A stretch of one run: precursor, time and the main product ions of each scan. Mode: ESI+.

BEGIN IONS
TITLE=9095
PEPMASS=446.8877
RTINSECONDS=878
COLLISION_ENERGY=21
174.9381 999
149.0238 473
289.1603 381
252.3006 378
186.8794 352
120.1209 348
END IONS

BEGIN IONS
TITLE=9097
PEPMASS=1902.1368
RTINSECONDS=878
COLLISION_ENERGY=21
1657.1387 999
1809.1337 940
197.0946 873
1555.7488 866
1525.2593 864
464.0066 848
643.8614 823
723.3540 817
273.8493 762
333.7287 748
250.1818 738
END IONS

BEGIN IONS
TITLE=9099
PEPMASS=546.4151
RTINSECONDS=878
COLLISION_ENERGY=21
156.1386 999
414.6383 591
75.8921 555
161.4413 547
62.6015 546
79.2500 531
END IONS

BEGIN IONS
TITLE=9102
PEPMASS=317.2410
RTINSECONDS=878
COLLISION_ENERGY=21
102.1276 999
203.0860 486
148.8850 115
64.0653 102
END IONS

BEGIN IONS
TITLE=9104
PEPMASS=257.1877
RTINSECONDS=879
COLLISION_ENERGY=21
257.1875 999
195.0126 29
196.0050 18
106.9244 10
END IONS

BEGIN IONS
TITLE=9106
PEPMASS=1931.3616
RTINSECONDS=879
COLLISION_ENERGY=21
233.1750 999
1352.9521 986
289.0764 980
541.4655 956
175.9453 952
287.4581 913
708.5084 859
289.4788 845
217.4384 840
341.4013 769
END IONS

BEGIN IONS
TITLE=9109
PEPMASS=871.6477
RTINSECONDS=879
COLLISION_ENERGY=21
209.2011 999
379.0050 114
680.1862 110
769.2307 107
213.9699 104
116.8660 99
296.1358 98
226.8835 97
END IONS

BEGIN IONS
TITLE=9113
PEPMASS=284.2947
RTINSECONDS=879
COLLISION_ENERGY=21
284.2946 999
88.0758 6
END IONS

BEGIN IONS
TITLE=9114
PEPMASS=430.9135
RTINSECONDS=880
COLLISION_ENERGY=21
158.9640 999
64.9774 142
60.0808 137
430.9134 118
169.1496 33
64.8883 31
249.0003 31
63.0573 30
271.8578 28
END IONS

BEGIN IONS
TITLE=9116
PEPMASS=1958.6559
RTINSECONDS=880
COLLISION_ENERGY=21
1376.8872 999
399.6472 805
266.2200 759
1277.4796 747
345.2253 740
197.0575 739
249.9686 727
190.4713 725
484.1291 689
155.4811 659
545.9695 649
171.8523 614
END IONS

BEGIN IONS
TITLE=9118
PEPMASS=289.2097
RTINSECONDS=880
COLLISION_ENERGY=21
88.1120 999
56.0319 141
88.8981 112
65.9098 108
90.9582 106
51.0565 104
124.8390 102
END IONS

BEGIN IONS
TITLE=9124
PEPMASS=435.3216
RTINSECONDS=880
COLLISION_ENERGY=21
435.3249 999
103.0791 343
381.0529 308
79.0720 289
405.3293 283
END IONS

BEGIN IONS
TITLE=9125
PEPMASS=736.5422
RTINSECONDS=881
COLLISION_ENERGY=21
736.5417 999
663.4519 123
607.3888 119
551.3276 67
495.2656 34
81.9674 32
106.0001 30
108.0965 27
404.7574 25
733.6246 24
82.9535 23
END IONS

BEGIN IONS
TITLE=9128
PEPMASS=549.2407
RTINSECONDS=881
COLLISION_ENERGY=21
413.2669 999
184.2134 556
85.8669 463
115.9837 443
END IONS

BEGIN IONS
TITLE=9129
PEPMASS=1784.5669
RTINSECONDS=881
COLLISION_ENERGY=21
602.9515 999
860.6148 939
233.2836 938
1193.7313 885
166.4485 861
159.9319 819
END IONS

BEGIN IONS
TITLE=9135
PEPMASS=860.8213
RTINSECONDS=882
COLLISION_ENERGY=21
369.3518 999
202.0655 103
860.8205 93
361.4234 71
280.0194 65
END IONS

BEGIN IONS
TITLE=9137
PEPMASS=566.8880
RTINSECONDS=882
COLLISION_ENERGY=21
311.3136 999
299.3057 834
158.9640 798
310.3105 659
282.2792 614
300.3078 591
283.2822 529
430.9115 452
309.3273 419
310.3306 400
328.3395 374
338.1136 346
104.0479 331
217.1870 305
100.9385 302
175.1078 295
331.7852 289
481.7848 279
END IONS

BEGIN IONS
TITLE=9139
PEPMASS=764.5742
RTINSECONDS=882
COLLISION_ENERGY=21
102.1277 999
103.1311 176
642.1564 150
120.1186 148
541.4933 139
613.0547 137
END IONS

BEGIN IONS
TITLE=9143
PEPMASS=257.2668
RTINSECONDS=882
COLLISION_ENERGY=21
257.2669 999
203.0850 33
195.0125 15
196.0049 12
138.0809 10
109.9559 9
136.1509 9
193.8987 8
83.9267 7
END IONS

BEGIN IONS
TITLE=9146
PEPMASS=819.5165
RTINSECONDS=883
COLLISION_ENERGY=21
156.1748 999
139.2472 690
100.3094 678
125.4635 671
89.2772 645
221.8534 581
173.3634 569
END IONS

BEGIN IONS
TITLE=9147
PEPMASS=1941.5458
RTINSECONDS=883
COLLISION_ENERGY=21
1313.7703 999
334.8495 817
1261.4235 797
1369.8025 742
244.9810 703
END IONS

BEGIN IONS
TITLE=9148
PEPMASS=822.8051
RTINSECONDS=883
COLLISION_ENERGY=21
369.3520 999
346.3475 213
760.0584 171
192.8602 157
108.8531 151
END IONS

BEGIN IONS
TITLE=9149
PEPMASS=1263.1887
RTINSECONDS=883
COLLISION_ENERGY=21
1263.1877 999
500.8089 110
147.1169 107
237.7700 99
283.8576 94
254.2313 88
132.1493 86
END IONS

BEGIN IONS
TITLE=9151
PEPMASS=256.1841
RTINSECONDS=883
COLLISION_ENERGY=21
256.1841 999
194.0093 48
125.1073 8
88.0756 7
END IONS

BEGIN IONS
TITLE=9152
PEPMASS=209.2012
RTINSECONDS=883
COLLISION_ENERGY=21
209.2010 999
149.0233 42
167.0339 6
END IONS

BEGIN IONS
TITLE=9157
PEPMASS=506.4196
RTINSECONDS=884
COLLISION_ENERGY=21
116.1068 999
491.3854 588
272.9720 566
121.1502 554
390.6692 531
193.8135 512
53.9325 510
183.0360 470
382.3901 457
185.1851 451
END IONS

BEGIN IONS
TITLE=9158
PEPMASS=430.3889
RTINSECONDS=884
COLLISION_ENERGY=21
158.9640 999
64.9775 105
430.3893 91
60.0807 88
294.9389 58
291.1984 36
69.0669 34
98.9843 34
63.9863 31
END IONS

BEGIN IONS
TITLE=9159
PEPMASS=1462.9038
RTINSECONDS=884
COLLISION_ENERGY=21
1462.8998 999
355.0700 468
221.0841 211
299.0620 177
341.0182 150
281.0506 147
429.0883 142
225.0432 139
359.0297 135
356.0726 107
295.1018 91
285.0089 84
787.4846 81
557.9714 70
426.3568 68
205.2297 60
END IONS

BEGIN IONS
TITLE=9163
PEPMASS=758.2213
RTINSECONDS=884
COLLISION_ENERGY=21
758.2209 999
299.0611 252
355.0702 180
359.0281 149
429.0885 141
281.0501 137
415.0364 121
503.1065 90
341.0172 81
149.0446 74
184.0733 63
239.0952 61
225.0439 48
221.0844 46
554.4916 35
194.0304 33
177.9312 32
97.0144 31
END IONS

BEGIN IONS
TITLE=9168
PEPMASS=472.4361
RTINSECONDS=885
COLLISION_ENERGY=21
102.1277 999
261.8937 383
72.9668 369
162.8356 359
279.9323 352
395.6511 352
181.2240 318
END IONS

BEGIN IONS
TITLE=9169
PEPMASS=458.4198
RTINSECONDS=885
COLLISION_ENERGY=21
88.1119 999
281.7776 938
181.0204 887
239.0430 835
50.9387 776
73.0763 772
END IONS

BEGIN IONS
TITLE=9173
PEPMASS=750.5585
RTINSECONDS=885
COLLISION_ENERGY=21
88.1120 999
750.5579 545
END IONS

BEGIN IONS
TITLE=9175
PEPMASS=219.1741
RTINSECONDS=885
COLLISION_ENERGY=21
219.1743 999
66.2151 31
135.7005 23
108.2203 22
66.4677 22
95.1567 21
70.6606 21
108.4138 21
110.6538 21
78.8255 20
109.4988 19
END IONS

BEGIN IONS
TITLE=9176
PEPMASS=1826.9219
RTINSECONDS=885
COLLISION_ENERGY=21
893.0264 999
1204.5674 955
271.5677 940
393.3766 930
676.4778 900
641.9628 898
252.7673 879
929.9376 869
251.2302 857
277.3717 839
332.1745 827
201.2159 793
END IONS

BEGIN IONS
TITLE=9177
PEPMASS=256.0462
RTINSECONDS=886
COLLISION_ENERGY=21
256.0461 999
194.0093 583
125.1072 118
END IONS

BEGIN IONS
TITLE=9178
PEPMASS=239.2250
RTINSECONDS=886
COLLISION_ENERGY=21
102.1277 999
89.0597 179
133.0862 164
END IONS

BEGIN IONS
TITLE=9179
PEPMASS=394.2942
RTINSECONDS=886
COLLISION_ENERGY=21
209.1172 999
394.2997 776
150.0264 633
149.0232 624
151.0279 437
320.6901 433
62.9556 428
199.8499 423
381.1586 421
END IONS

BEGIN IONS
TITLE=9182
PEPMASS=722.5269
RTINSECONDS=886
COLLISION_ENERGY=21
722.5266 999
663.4512 327
607.3905 278
551.3268 200
495.2652 78
214.8636 28
694.0582 25
540.0661 24
295.1340 24
608.3904 24
609.9332 23
END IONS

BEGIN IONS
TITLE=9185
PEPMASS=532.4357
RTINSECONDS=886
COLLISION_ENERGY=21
142.1228 999
473.1366 368
397.8835 348
472.7271 324
184.2264 310
190.9284 307
131.0318 297
END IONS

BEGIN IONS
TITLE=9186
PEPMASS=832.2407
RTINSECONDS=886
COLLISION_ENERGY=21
832.2386 999
355.0696 687
239.0953 122
299.0622 118
221.0844 117
281.0520 112
429.0880 99
341.0194 96
170.1907 86
415.0369 76
96.9369 70
731.2056 64
509.9240 62
155.8004 59
END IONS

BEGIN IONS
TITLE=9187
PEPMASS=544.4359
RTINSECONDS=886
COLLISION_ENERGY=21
227.0832 999
324.2897 454
338.2828 433
64.9774 430
104.0453 416
110.0288 409
198.8564 375
183.8401 344
END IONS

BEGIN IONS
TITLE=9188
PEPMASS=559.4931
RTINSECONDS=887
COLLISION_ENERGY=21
158.9638 999
321.8938 504
253.1786 464
91.0601 459
128.0703 458
534.0504 415
END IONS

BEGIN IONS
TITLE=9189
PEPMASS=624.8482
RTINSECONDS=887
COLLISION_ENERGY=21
88.1121 999
565.5671 170
80.9479 108
513.2547 95
295.1046 83
79.9540 64
206.0710 62
274.0978 59
368.4542 57
END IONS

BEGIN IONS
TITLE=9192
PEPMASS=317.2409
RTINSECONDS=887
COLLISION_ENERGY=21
102.1276 999
109.0702 115
88.8974 101
66.0624 99
80.0345 91
END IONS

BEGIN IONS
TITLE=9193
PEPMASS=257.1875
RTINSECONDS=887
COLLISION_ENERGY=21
257.1875 999
195.0125 26
196.0054 15
103.1103 11
END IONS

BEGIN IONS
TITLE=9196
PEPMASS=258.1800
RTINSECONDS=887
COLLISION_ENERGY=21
258.1787 999
196.0052 103
195.1124 39
67.9061 39
167.0345 38
136.0845 36
END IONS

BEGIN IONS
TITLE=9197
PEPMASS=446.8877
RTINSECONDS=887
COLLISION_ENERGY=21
174.9377 999
149.0239 393
193.8807 282
331.0466 279
198.1891 273
252.8103 269
98.8820 260
180.0723 234
197.1001 230
END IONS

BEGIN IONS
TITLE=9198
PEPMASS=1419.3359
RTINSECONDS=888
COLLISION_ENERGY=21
1120.5662 999
1348.4478 971
211.1925 915
182.8177 887
317.7975 864
END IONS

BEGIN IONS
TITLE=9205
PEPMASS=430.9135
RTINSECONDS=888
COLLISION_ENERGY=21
158.9640 999
430.9135 157
64.9774 82
60.0808 66
311.2925 43
414.3200 30
182.8770 28
105.0889 26
95.0687 25
END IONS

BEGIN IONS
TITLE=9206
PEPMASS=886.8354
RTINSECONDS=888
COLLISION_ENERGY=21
369.3508 999
886.8380 258
96.9556 224
324.0861 218
827.5624 216
521.2888 212
682.6625 207
497.5630 206
END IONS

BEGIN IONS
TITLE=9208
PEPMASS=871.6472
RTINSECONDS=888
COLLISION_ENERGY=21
209.2009 999
114.1380 170
132.9065 160
229.8357 155
535.0355 152
114.0345 152
162.9571 152
470.3371 151
169.8105 149
669.5136 148
119.9450 133
203.0670 129
END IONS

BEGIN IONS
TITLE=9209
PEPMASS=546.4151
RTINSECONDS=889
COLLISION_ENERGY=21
156.1384 999
217.0650 513
442.2337 488
104.0357 485
393.9789 475
116.9845 463
71.0887 459
102.1274 458
END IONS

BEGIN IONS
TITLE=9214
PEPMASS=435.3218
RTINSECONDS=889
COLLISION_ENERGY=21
435.3278 999
105.0234 510
66.0200 490
97.9349 452
END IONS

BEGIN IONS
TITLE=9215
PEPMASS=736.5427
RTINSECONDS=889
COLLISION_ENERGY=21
736.5427 999
663.4501 160
607.3879 134
551.3285 85
495.2658 53
340.7905 31
135.0459 31
666.7585 30
358.7925 29
END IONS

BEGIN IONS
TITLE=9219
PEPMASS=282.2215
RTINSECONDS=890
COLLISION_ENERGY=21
282.2217 999
212.0510 40
END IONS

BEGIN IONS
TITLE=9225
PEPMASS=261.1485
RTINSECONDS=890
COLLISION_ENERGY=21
127.9315 999
158.0820 983
183.2237 976
224.8834 936
END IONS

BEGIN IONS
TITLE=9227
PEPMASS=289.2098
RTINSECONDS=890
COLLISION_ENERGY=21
88.1121 999
242.3804 158
66.6983 146
57.1662 142
51.4568 140
145.9063 132
174.4538 128
137.4472 127
172.4476 124
84.4229 118
END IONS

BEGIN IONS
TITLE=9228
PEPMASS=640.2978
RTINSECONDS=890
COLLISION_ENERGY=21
102.1276 999
90.2717 157
217.1763 150
93.1406 136
123.4969 136
103.1311 134
104.7932 122
118.4961 120
END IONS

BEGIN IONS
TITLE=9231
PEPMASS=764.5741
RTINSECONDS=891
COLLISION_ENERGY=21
102.1277 999
764.5740 407
END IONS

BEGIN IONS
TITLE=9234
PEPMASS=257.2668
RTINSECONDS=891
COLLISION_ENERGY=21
257.2669 999
195.0127 26
196.0049 15
115.9217 12
END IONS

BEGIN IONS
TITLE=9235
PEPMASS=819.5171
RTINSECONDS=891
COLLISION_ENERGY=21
156.1748 999
171.7937 513
END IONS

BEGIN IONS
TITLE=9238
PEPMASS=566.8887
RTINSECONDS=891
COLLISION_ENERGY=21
158.9639 999
283.2820 999
282.2798 722
310.3302 717
310.3098 704
300.3097 655
311.3137 616
282.2982 612
328.3413 603
64.9776 529
430.9128 506
439.9731 448
299.3063 441
88.1121 428
511.6128 399
165.9028 387
327.3392 377
415.3032 370
END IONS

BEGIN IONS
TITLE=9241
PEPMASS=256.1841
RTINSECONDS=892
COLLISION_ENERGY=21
256.1840 999
194.0092 46
125.1073 6
END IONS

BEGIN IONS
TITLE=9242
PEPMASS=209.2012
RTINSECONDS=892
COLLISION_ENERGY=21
209.2011 999
149.0233 39
167.0340 6
END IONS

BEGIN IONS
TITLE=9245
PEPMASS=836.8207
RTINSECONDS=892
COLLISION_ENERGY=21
369.3518 999
370.3550 49
189.1630 42
237.1242 38
349.6638 35
164.2105 32
175.8944 31
97.8582 31
594.2273 31
174.1500 29
END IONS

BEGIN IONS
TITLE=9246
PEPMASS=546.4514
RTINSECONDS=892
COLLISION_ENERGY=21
156.1383 999
158.9642 474
210.7723 398
311.1214 378
152.9993 372
92.0077 369
247.7251 361
END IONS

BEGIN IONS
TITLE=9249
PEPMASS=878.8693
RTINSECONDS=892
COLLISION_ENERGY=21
878.8696 999
534.5258 712
437.1890 665
119.8849 646
92.0496 643
255.1290 628
END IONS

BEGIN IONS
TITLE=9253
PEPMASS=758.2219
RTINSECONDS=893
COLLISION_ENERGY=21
758.2210 999
299.0607 261
415.0373 181
429.0889 167
281.0515 126
359.0287 123
503.1054 104
355.0697 102
149.0446 73
225.0428 71
184.0733 56
221.0843 56
239.0940 55
183.1651 34
110.0455 30
447.3222 30
444.8997 30
288.1270 28
END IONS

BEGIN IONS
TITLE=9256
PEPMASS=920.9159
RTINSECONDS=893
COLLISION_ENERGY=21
102.1277 999
213.9074 50
733.5948 50
913.7730 47
442.0583 43
646.9011 42
END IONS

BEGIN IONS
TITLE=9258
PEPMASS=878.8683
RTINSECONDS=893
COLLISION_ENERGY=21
211.9561 999
626.8293 996
627.3027 960
185.1078 774
147.0150 716
END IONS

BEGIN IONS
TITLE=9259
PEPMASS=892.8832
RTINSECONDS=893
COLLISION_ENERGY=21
892.8856 999
655.6599 401
107.8877 381
472.7211 358
527.9244 337
109.8898 337
116.1135 330
END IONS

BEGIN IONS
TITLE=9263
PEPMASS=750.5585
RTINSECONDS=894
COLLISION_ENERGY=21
88.1120 999
750.5585 595
END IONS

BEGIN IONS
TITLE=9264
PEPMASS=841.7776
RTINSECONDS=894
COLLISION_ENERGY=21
841.7768 999
473.4327 90
359.2431 18
376.3254 17
545.4835 16
491.2683 16
90.0299 15
207.0240 13
END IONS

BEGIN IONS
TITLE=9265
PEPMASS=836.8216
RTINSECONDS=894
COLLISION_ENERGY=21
370.3540 999
369.3519 627
371.3589 430
158.9641 412
192.9436 221
430.9171 208
278.1443 205
687.6066 198
639.9547 190
END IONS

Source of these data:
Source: Homo sapiens; human cytomegalovirus
Instrument: Thermo Orbitrap Exploris 240
Treatment: HCMV infection with vehicle (water)
Time: 72 hours post infection
Strain: primary human foreskin fibroblasts (HFF)
Material: cultured primary fibroblast cells
Method: positive mode, reversed phase C18
This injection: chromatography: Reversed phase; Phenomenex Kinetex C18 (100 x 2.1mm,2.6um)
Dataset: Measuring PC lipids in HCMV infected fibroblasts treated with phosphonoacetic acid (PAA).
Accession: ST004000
